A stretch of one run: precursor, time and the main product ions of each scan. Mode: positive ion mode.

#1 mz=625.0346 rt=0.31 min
|| m/z || Int. ||
|| 477.9895 || 0.046 ||
|| 540.0066 || 0.119 ||
|| 558.0179 || 0.040 ||
|| 622.0290 || 1.000 ||
|| 623.0313 || 0.190 ||

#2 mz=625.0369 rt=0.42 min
|| m/z || Int. ||
|| 477.9892 || 0.053 ||
|| 540.0064 || 0.129 ||
|| 558.0168 || 0.041 ||
|| 622.0291 || 1.000 ||
|| 623.0321 || 0.171 ||

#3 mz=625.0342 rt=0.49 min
|| m/z || Int. ||
|| 540.0060 || 0.116 ||
|| 622.0286 || 1.000 ||
|| 623.0320 || 0.182 ||

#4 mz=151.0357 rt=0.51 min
|| m/z || Int. ||
|| 82.0141 || 0.214 ||
|| 86.9930 || 1.000 ||
|| 87.9943 || 0.168 ||
|| 96.9886 || 0.176 ||
|| 100.0247 || 0.251 ||
|| 105.0035 || 0.651 ||
|| 110.0087 || 0.612 ||
|| 123.0137 || 0.181 ||
|| 128.0195 || 0.820 ||
|| 146.0297 || 0.209 ||

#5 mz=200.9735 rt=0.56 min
|| m/z || Int. ||
|| 100.0238 || 0.248 ||
|| 108.9620 || 0.252 ||
|| 126.9730 || 0.337 ||
|| 134.9991 || 0.267 ||
|| 144.9844 || 0.342 ||
|| 153.0105 || 0.219 ||
|| 162.9942 || 1.000 ||
|| 163.9945 || 0.234 ||
|| 188.9210 || 0.292 ||
|| 196.9454 || 0.381 ||

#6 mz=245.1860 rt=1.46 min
|| m/z || Int. ||
|| 81.0382 || 0.053 ||
|| 84.0806 || 0.364 ||
|| 85.0834 || 0.049 ||
|| 109.0400 || 0.076 ||
|| 110.0228 || 0.243 ||
|| 127.0497 || 1.000 ||
|| 141.1023 || 0.049 ||
|| 158.1168 || 0.125 ||
|| 175.0748 || 0.073 ||
|| 203.0663 || 0.057 ||

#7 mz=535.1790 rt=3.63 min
|| m/z || Int. ||
|| 217.0836 || 0.542 ||
|| 218.0873 || 0.059 ||
|| 279.0841 || 1.000 ||
|| 280.0879 || 0.121 ||

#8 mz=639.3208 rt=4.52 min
|| m/z || Int. ||
|| 343.1660 || 0.431 ||
|| 344.1734 || 1.000 ||
|| 345.1768 || 0.230 ||
|| 468.2490 || 0.284 ||
|| 469.2520 || 0.087 ||
|| 515.2443 || 0.123 ||
|| 516.2490 || 0.057 ||
|| 639.3211 || 0.407 ||

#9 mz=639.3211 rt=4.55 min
|| m/z || Int. ||
|| 343.1658 || 0.437 ||
|| 344.1734 || 1.000 ||
|| 345.1784 || 0.296 ||
|| 346.1824 || 0.043 ||
|| 468.2495 || 0.211 ||
|| 469.2532 || 0.070 ||
|| 470.2649 || 0.112 ||
|| 515.2460 || 0.087 ||
|| 516.2518 || 0.095 ||
|| 639.3210 || 0.317 ||

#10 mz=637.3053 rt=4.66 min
|| m/z || Int. ||
|| 343.1659 || 1.000 ||
|| 344.1696 || 0.238 ||
|| 466.2334 || 0.042 ||
|| 467.2420 || 0.047 ||
|| 637.3041 || 0.141 ||

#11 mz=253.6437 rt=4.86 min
|| m/z || Int. ||
|| 109.0653 || 0.069 ||
|| 131.0860 || 0.049 ||
|| 133.0991 || 0.064 ||
|| 135.0803 || 0.140 ||
|| 137.0599 || 1.000 ||
|| 138.0621 || 0.109 ||
|| 147.0826 || 0.071 ||
|| 149.0961 || 0.063 ||
|| 177.0903 || 0.063 ||
|| 195.1024 || 0.226 ||

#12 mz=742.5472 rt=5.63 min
|| m/z || Int. ||
|| 130.0866 || 1.000 ||
|| 131.0901 || 0.079 ||
|| 742.5457 || 0.584 ||

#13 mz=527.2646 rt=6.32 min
|| m/z || Int. ||
|| 439.2146 || 0.120 ||
|| 440.2159 || 0.026 ||
|| 453.2338 || 0.009 ||
|| 454.2341 || 0.010 ||
|| 497.2179 || 0.010 ||
|| 509.2591 || 0.011 ||
|| 511.2443 || 0.008 ||
|| 524.3936 || 0.017 ||
|| 525.4015 || 0.008 ||
|| 527.2645 || 1.000 ||

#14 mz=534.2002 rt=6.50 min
|| m/z || Int. ||
|| 445.1249 || 0.057 ||
|| 531.1894 || 0.157 ||
|| 532.1935 || 1.000 ||
|| 534.2029 || 0.531 ||

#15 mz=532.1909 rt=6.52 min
|| m/z || Int. ||
|| 443.1183 || 0.050 ||
|| 445.1106 || 0.036 ||
|| 530.1855 || 0.871 ||
|| 532.1884 || 1.000 ||

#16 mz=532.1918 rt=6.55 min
|| m/z || Int. ||
|| 443.1174 || 0.054 ||
|| 530.1878 || 0.922 ||
|| 532.1890 || 1.000 ||

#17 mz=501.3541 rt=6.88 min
|| m/z || Int. ||
|| 501.3020 || 0.146 ||
|| 501.3560 || 1.000 ||

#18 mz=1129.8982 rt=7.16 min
|| m/z || Int. ||
|| 341.2847 || 0.131 ||
|| 359.2945 || 1.000 ||
|| 360.2985 || 0.283 ||

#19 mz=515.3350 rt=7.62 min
|| m/z || Int. ||
|| 123.1196 || 0.050 ||
|| 155.0112 || 0.057 ||
|| 198.9747 || 0.479 ||
|| 340.2928 || 0.093 ||
|| 421.2101 || 0.363 ||
|| 422.2123 || 0.084 ||
|| 513.2570 || 0.093 ||
|| 515.3323 || 1.000 ||

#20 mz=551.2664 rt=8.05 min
|| m/z || Int. ||
|| 142.9379 || 0.114 ||
|| 184.8889 || 0.053 ||
|| 349.2083 || 0.053 ||
|| 435.2192 || 0.031 ||
|| 509.2530 || 0.116 ||
|| 523.2702 || 0.104 ||
|| 524.2885 || 0.037 ||
|| 549.2499 || 0.076 ||
|| 551.2655 || 1.000 ||

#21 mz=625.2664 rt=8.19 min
|| m/z || Int. ||
|| 477.9895 || 0.052 ||
|| 540.0060 || 0.127 ||
|| 558.0173 || 0.047 ||
|| 622.0289 || 1.000 ||
|| 623.0316 || 0.268 ||

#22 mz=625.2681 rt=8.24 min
|| m/z || Int. ||
|| 477.9894 || 0.044 ||
|| 540.0065 || 0.123 ||
|| 622.0286 || 1.000 ||
|| 623.0323 || 0.252 ||

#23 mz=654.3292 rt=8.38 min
|| m/z || Int. ||
|| 109.1014 || 0.261 ||
|| 135.0805 || 0.153 ||
|| 145.0998 || 0.141 ||
|| 147.0815 || 0.206 ||
|| 337.0202 || 0.141 ||
|| 525.1794 || 0.402 ||
|| 581.2448 || 1.000 ||
|| 582.2484 || 0.479 ||
|| 637.3086 || 0.637 ||
|| 638.2996 || 0.194 ||

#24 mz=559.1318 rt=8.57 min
|| m/z || Int. ||
|| 176.9927 || 0.048 ||
|| 184.8925 || 0.043 ||
|| 198.9758 || 0.078 ||
|| 358.0694 || 0.040 ||
|| 443.2491 || 0.059 ||
|| 465.2357 || 0.043 ||
|| 557.2934 || 0.043 ||
|| 559.1315 || 1.000 ||

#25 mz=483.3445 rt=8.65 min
|| m/z || Int. ||
|| 164.9225 || 0.062 ||
|| 184.8889 || 0.120 ||
|| 481.3654 || 0.054 ||
|| 483.3458 || 1.000 ||

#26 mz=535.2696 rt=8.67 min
|| m/z || Int. ||
|| 117.0559 || 0.033 ||
|| 176.9925 || 0.047 ||
|| 195.0039 || 0.046 ||
|| 341.3038 || 0.045 ||
|| 463.2868 || 0.052 ||
|| 476.2613 || 0.069 ||
|| 506.2329 || 0.028 ||
|| 507.2383 || 0.019 ||
|| 507.2755 || 0.054 ||
|| 535.2701 || 1.000 ||

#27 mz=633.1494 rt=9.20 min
|| m/z || Int. ||
|| 158.9649 || 0.068 ||
|| 184.8886 || 0.089 ||
|| 200.9506 || 0.044 ||
|| 287.0059 || 0.049 ||
|| 346.7863 || 0.046 ||
|| 464.2816 || 0.111 ||
|| 557.3189 || 0.051 ||
|| 633.1478 || 1.000 ||

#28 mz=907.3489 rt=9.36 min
|| m/z || Int. ||
|| 184.8868 || 0.011 ||
|| 284.8143 || 0.007 ||
|| 653.6005 || 0.008 ||
|| 835.6834 || 0.009 ||
|| 907.3516 || 1.000 ||

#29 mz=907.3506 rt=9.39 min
|| m/z || Int. ||
|| 836.6751 || 0.012 ||
|| 907.3537 || 1.000 ||

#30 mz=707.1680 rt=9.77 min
|| m/z || Int. ||
|| 90.9775 || 0.035 ||
|| 184.0715 || 0.090 ||
|| 184.8884 || 0.063 ||
|| 200.9538 || 0.063 ||
|| 357.0668 || 0.053 ||
|| 707.1697 || 1.000 ||

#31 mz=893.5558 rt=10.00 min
|| m/z || Int. ||
|| 216.9213 || 0.041 ||
|| 226.9513 || 0.043 ||
|| 539.2413 || 1.000 ||
|| 540.2458 || 0.382 ||
|| 541.2499 || 0.104 ||
|| 615.2549 || 0.161 ||
|| 616.2559 || 0.099 ||
|| 893.5551 || 0.275 ||

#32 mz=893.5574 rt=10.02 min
|| m/z || Int. ||
|| 216.9228 || 0.043 ||
|| 226.9539 || 0.046 ||
|| 539.2411 || 1.000 ||
|| 540.2433 || 0.351 ||
|| 541.2466 || 0.044 ||
|| 615.2547 || 0.196 ||
|| 616.2599 || 0.077 ||
|| 893.5570 || 0.302 ||

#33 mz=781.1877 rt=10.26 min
|| m/z || Int. ||
|| 80.9472 || 0.035 ||
|| 158.9628 || 0.061 ||
|| 216.9240 || 0.107 ||
|| 226.9534 || 0.134 ||
|| 285.0095 || 0.041 ||
|| 342.7799 || 0.058 ||
|| 356.0711 || 0.047 ||
|| 357.0695 || 0.047 ||
|| 361.0303 || 0.035 ||
|| 781.1855 || 1.000 ||

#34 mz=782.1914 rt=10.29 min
|| m/z || Int. ||
|| 158.9623 || 0.078 ||
|| 206.8936 || 0.066 ||
|| 216.9230 || 0.161 ||
|| 218.9205 || 0.070 ||
|| 226.9526 || 0.197 ||
|| 252.8810 || 0.053 ||
|| 287.0163 || 0.050 ||
|| 357.0660 || 0.049 ||
|| 782.1866 || 1.000 ||

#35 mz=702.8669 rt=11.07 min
|| m/z || Int. ||
|| 90.9756 || 0.126 ||
|| 158.9639 || 0.318 ||
|| 200.9551 || 0.047 ||
|| 226.9513 || 1.000 ||
|| 227.9544 || 0.042 ||
|| 294.9414 || 0.065 ||
|| 362.9255 || 0.141 ||
|| 430.9114 || 0.061 ||

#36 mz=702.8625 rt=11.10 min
|| m/z || Int. ||
|| 90.9763 || 0.100 ||
|| 158.9642 || 0.331 ||
|| 216.9212 || 0.059 ||
|| 226.9509 || 1.000 ||
|| 294.9405 || 0.044 ||
|| 362.9305 || 0.130 ||
|| 430.9151 || 0.054 ||

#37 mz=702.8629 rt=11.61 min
|| m/z || Int. ||
|| 90.9763 || 0.064 ||
|| 158.9641 || 0.283 ||
|| 226.9523 || 1.000 ||
|| 227.9554 || 0.045 ||
|| 362.9285 || 0.122 ||
|| 430.9135 || 0.056 ||

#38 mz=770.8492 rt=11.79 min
|| m/z || Int. ||
|| 90.9768 || 0.045 ||
|| 158.9634 || 0.157 ||
|| 226.9519 || 1.000 ||
|| 294.9425 || 0.068 ||
|| 362.9277 || 0.222 ||
|| 430.9142 || 0.160 ||

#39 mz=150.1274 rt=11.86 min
|| m/z || Int. ||
|| 96.0808 || 0.811 ||
|| 98.0819 || 0.339 ||
|| 106.0654 || 0.469 ||
|| 107.0718 || 1.000 ||
|| 111.0911 || 0.642 ||
|| 122.0943 || 0.540 ||
|| 125.1086 || 0.847 ||
|| 150.1250 || 0.708 ||

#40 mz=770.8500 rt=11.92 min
|| m/z || Int. ||
|| 158.9647 || 0.172 ||
|| 226.9518 || 1.000 ||
|| 227.9561 || 0.041 ||
|| 294.9398 || 0.077 ||
|| 362.9275 || 0.221 ||
|| 430.9141 || 0.099 ||

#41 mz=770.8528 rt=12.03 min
|| m/z || Int. ||
|| 90.9760 || 0.089 ||
|| 158.9648 || 0.143 ||
|| 226.9516 || 1.000 ||
|| 227.9549 || 0.048 ||
|| 294.9404 || 0.061 ||
|| 362.9246 || 0.166 ||
|| 430.9115 || 0.134 ||

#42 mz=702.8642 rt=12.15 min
|| m/z || Int. ||
|| 90.9771 || 0.109 ||
|| 158.9643 || 0.345 ||
|| 226.9520 || 1.000 ||
|| 362.9261 || 0.127 ||
|| 430.9159 || 0.051 ||

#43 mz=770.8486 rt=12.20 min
|| m/z || Int. ||
|| 158.9638 || 0.146 ||
|| 226.9518 || 1.000 ||
|| 227.9577 || 0.052 ||
|| 294.9394 || 0.078 ||
|| 298.0249 || 0.040 ||
|| 362.9269 || 0.272 ||
|| 430.9142 || 0.182 ||

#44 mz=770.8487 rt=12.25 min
|| m/z || Int. ||
|| 90.9768 || 0.045 ||
|| 158.9633 || 0.208 ||
|| 226.9517 || 1.000 ||
|| 294.9406 || 0.083 ||
|| 362.9278 || 0.197 ||
|| 430.9125 || 0.107 ||

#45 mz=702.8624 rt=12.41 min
|| m/z || Int. ||
|| 90.9770 || 0.058 ||
|| 158.9642 || 0.229 ||
|| 226.9517 || 1.000 ||
|| 294.9392 || 0.059 ||
|| 362.9257 || 0.176 ||
|| 430.9131 || 0.086 ||

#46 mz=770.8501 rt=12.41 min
|| m/z || Int. ||
|| 158.9644 || 0.159 ||
|| 226.9517 || 1.000 ||
|| 227.9544 || 0.043 ||
|| 294.9391 || 0.065 ||
|| 362.9265 || 0.260 ||
|| 430.9138 || 0.161 ||

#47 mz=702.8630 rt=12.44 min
|| m/z || Int. ||
|| 90.9760 || 0.065 ||
|| 158.9638 || 0.283 ||
|| 226.9517 || 1.000 ||
|| 227.9554 || 0.043 ||
|| 362.9258 || 0.170 ||
|| 430.9137 || 0.050 ||

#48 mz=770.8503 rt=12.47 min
|| m/z || Int. ||
|| 90.9786 || 0.051 ||
|| 158.9651 || 0.195 ||
|| 226.9520 || 1.000 ||
|| 280.8960 || 0.097 ||
|| 362.9261 || 0.130 ||
|| 430.9140 || 0.099 ||

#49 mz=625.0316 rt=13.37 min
|| m/z || Int. ||
|| 477.9898 || 0.043 ||
|| 540.0064 || 0.109 ||
|| 622.0290 || 1.000 ||
|| 623.0320 || 0.182 ||

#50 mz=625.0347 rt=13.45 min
|| m/z || Int. ||
|| 477.9897 || 0.048 ||
|| 540.0063 || 0.125 ||
|| 558.0168 || 0.043 ||
|| 622.0291 || 1.000 ||
|| 623.0322 || 0.180 ||

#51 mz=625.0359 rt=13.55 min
|| m/z || Int. ||
|| 477.9898 || 0.048 ||
|| 540.0063 || 0.126 ||
|| 622.0286 || 1.000 ||
|| 623.0318 || 0.193 ||

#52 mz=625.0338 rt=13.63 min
|| m/z || Int. ||
|| 477.9895 || 0.043 ||
|| 540.0064 || 0.118 ||
|| 622.0286 || 1.000 ||
|| 623.0312 || 0.186 ||

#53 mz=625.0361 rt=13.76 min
|| m/z || Int. ||
|| 477.9892 || 0.047 ||
|| 540.0055 || 0.118 ||
|| 558.0154 || 0.041 ||
|| 622.0287 || 1.000 ||
|| 623.0315 || 0.187 ||

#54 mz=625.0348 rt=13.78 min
|| m/z || Int. ||
|| 477.9894 || 0.046 ||
|| 540.0059 || 0.116 ||
|| 622.0289 || 1.000 ||
|| 623.0318 || 0.174 ||

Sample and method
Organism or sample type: Kyphosus
MS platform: maXis
Gut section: midgut 4
Material: gut digesta
Method: polar C18, ESI positive, DDA, maXis HD
Extract: 50% MeOH/H2O
Study: Fishgut Samples from Kona June 2019
Keywords: fish, gut, GI tract, pyloric caecum, stomach
